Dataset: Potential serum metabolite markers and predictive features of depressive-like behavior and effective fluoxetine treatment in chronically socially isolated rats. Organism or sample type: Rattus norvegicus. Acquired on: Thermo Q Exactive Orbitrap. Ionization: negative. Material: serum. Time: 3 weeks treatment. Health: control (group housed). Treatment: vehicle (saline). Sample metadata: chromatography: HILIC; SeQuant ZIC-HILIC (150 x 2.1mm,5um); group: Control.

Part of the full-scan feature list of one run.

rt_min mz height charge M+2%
6.94 138.8614 2.1e4 - -
6.94 228.9815 1.7e4 - -
6.94 233.1550 1.0e4 - -
6.99 214.9745 5.2e5 2 -
6.99 766.5400 5.0e5 1 12
6.99 428.9591 3.6e5 1 -
6.99 268.0377 3.4e5 - -
6.99 657.2548 2.8e5 2 -
6.99 883.5348 2.8e5 1 -
6.99 871.5352 1.8e5 1 17
6.99 349.0023 1.3e5 - -
6.99 98.3982 1.3e5 - -
6.99 764.5247 1.2e5 1 -
6.99 762.5094 6.4e4 1 -
6.99 881.5190 5.1e4 - -
6.99 194.9976 4.6e4 - -
6.99 794.5694 3.3e4 1 -
6.99 217.9769 2.9e4 - -
6.99 269.0452 2.5e4 - -
6.99 254.0727 1.7e4 - -
6.99 185.1190 1.1e4 - -
6.99 177.1059 8.7e3 - -
7.05 738.5086 2.3e5 1 -
7.05 95.2835 5.3e4 - -
7.05 780.5890 5.2e4 1 -
7.05 265.0928 5.0e4 - -
7.05 753.5623 3.5e4 - -
7.05 165.0203 2.6e4 - -
7.05 808.6230 1.6e4 - -
7.05 98.9079 1.4e4 - -
7.05 855.5040 1.3e4 - -
7.11 742.5399 5.9e5 1 15
7.11 740.5233 1.3e5 1 -
7.11 268.9972 8.8e4 - -
7.11 483.2729 5.7e4 - -
7.11 507.2723 5.5e4 - -
7.11 509.2886 4.7e4 - -
7.11 276.0545 3.0e4 - -
7.11 782.5337 2.6e4 1 -
7.11 294.1794 1.5e4 - -
7.11 143.0725 1.3e4 - -
7.11 160.0449 8.2e3 - -
7.16 861.5505 5.1e5 1 16
7.16 714.5087 3.0e5 1 -
7.16 263.0230 2.8e5 - -
7.16 246.1097 1.6e5 - -
7.16 873.5127 1.2e5 1 -
7.16 373.0347 5.6e4 - -
7.16 294.0653 5.4e4 - -
7.16 847.5349 5.2e4 1 -
7.16 728.5603 4.4e4 - -
7.16 821.5178 2.5e4 1 -
7.16 754.5045 1.9e4 - -
7.16 171.9479 1.8e4 - -
7.16 89.0078 1.5e4 - -
7.16 80.9753 8.6e3 - -
7.22 275.0231 3.8e5 - -
7.22 277.1557 2.5e5 - -
7.22 807.5039 1.7e5 1 -
7.22 195.0517 1.3e5 - -
7.22 243.0181 9.9e4 - -
7.22 809.5179 7.5e4 - -
7.22 361.0647 6.7e4 - -
7.22 202.0412 3.1e4 - -
7.22 756.5916 3.0e4 - -
7.22 137.0368 2.6e4 - -
7.22 202.0728 1.3e4 - -
7.22 138.0572 1.3e4 - -
7.22 364.1073 1.2e4 - -
7.22 147.0675 1.2e4 - -
7.22 217.0530 1.1e4 - -
7.27 549.1611 1.2e5 1 -
7.27 169.0186 5.9e4 - -
7.27 185.0230 5.1e4 - -
7.27 157.0264 3.2e4 - -
7.27 690.5084 2.5e4 - -
7.27 283.0785 2.2e4 - -
7.27 212.0418 2.1e4 - -
7.27 103.0048 1.6e4 - -
7.27 255.0879 1.5e4 - -
7.27 119.0264 1.2e4 - -
7.27 154.9667 1.1e4 - -
7.33 310.0966 5.2e5 1 -
7.33 129.0571 3.7e5 - -
7.33 126.9372 3.5e5 - -
7.33 311.0773 3.0e5 1 -
7.33 94.9817 2.9e5 - -
7.33 249.0075 2.6e5 1 -
7.33 133.0155 2.4e5 - -
7.33 264.0546 2.4e5 - -
7.33 228.0103 1.8e5 - -
7.33 89.0287 1.7e5 - -
7.33 248.0801 1.5e5 2 -
7.33 338.0882 1.4e5 1 -
7.33 497.1670 8.6e4 - -
7.33 316.1103 8.5e4 - -
7.33 252.0547 8.3e4 - -
7.33 442.9748 7.1e4 - -
7.33 157.0154 6.9e4 - -
7.33 373.0922 6.3e4 - -
7.33 181.0062 5.9e4 - -
7.33 190.0552 5.0e4 - -
7.33 221.9821 4.2e4 - -
7.33 146.0293 3.1e4 - -
7.33 186.0464 2.4e4 - -
7.33 256.0595 1.6e4 - -
7.33 324.1123 1.5e4 - -
7.33 122.8997 1.3e4 - -
7.33 153.0316 1.3e4 - -
7.33 209.0953 1.2e4 - -
7.33 116.0730 1.2e4 - -
7.33 305.0811 9.1e3 - -
7.38 92.0352 5.5e5 - -
7.38 243.1714 3.5e5 - -
7.38 377.0700 2.4e5 1 -
7.38 116.9085 2.0e5 - -
7.38 187.0427 8.6e4 - -
7.38 215.0334 8.3e4 - -
7.38 242.0522 7.1e4 - -
7.38 89.0482 5.2e4 - -
7.38 217.0302 2.9e4 - -
7.38 248.9220 1.8e4 - -
7.38 145.9428 8.8e3 - -
7.38 121.0421 8.5e3 - -
7.44 132.8691 4.1e5 - -
7.44 222.0810 2.5e5 - -
7.44 134.8663 2.2e5 - -
7.44 164.0398 2.1e5 - -
7.44 197.8086 1.6e5 - -
7.44 195.8115 1.2e5 - -
7.44 155.8753 1.1e5 - -
7.44 332.0444 9.4e4 - -
7.44 199.8057 7.7e4 - -
7.44 89.0473 6.8e4 - -
7.44 168.9822 6.4e4 - -
7.44 157.8731 5.2e4 - -
7.44 187.8617 4.2e4 - -
7.44 89.0137 3.9e4 - -
7.44 93.0101 3.7e4 - -
7.44 831.5027 3.6e4 - -
7.44 322.0965 3.1e4 - -
7.44 189.9323 2.9e4 - -
7.44 115.0221 2.7e4 - -
7.44 189.8590 2.2e4 - -
7.44 168.8374 2.1e4 - -
7.44 132.0679 1.9e4 - -
7.44 241.0726 1.7e4 - -
7.44 232.9320 1.6e4 - -
7.44 164.8919 1.3e4 - -
7.44 180.0604 1.2e4 - -
7.49 205.9970 3.1e5 - -
7.49 199.9974 2.3e5 2 -
7.49 333.0432 1.1e5 - -
7.49 418.0272 9.8e4 - -
7.49 431.0985 7.8e4 - -
7.49 522.3201 7.3e4 - -
7.49 401.0006 5.8e4 - -
7.49 127.0889 5.4e4 - -
7.49 144.1041 5.1e4 - -
7.49 649.2568 4.8e4 2 -
7.49 321.0436 4.4e4 - -
7.49 164.8370 3.9e4 - -
7.49 79.9569 2.9e4 - -
7.49 124.0086 2.2e4 - -
7.49 109.0421 1.3e4 - -
7.49 192.9296 1.2e4 - -
7.49 127.9406 1.1e4 - -
7.55 252.0430 5.4e5 - -
7.55 810.5292 3.6e5 1 12
7.55 429.0826 3.2e5 - -
7.55 86.0002 2.5e5 - -
7.55 178.8160 1.7e5 - -
7.55 206.7896 1.5e5 - -
7.55 253.0513 1.1e5 - -
7.55 435.0999 1.0e5 - -
7.55 204.7920 9.7e4 - -
7.55 288.6194 8.2e4 2 -
7.55 419.1347 8.0e4 - -
7.55 330.0288 7.5e4 - -
7.55 434.9460 6.9e4 - -
7.55 287.6116 5.5e4 - -
7.55 411.1274 4.2e4 - -
7.55 166.9989 4.1e4 - -
7.55 162.0419 4.1e4 - -
7.55 483.2521 2.8e4 - -
7.55 215.0027 1.8e4 - -
7.55 226.0654 1.5e4 - -
7.60 250.7390 4.7e5 - -
7.60 252.7368 3.2e5 - -
7.60 287.7053 3.0e5 - -
7.60 285.7077 2.9e5 - -
7.60 248.7410 2.3e5 - -
7.60 160.8433 2.0e5 - -
7.60 283.7099 1.3e5 - -
7.60 591.2122 8.9e4 - -
7.60 265.0927 8.9e4 - -
7.60 435.2530 8.3e4 - -
7.60 437.2674 5.3e4 - -
7.60 254.7342 5.2e4 - -
7.60 199.8244 5.0e4 - -
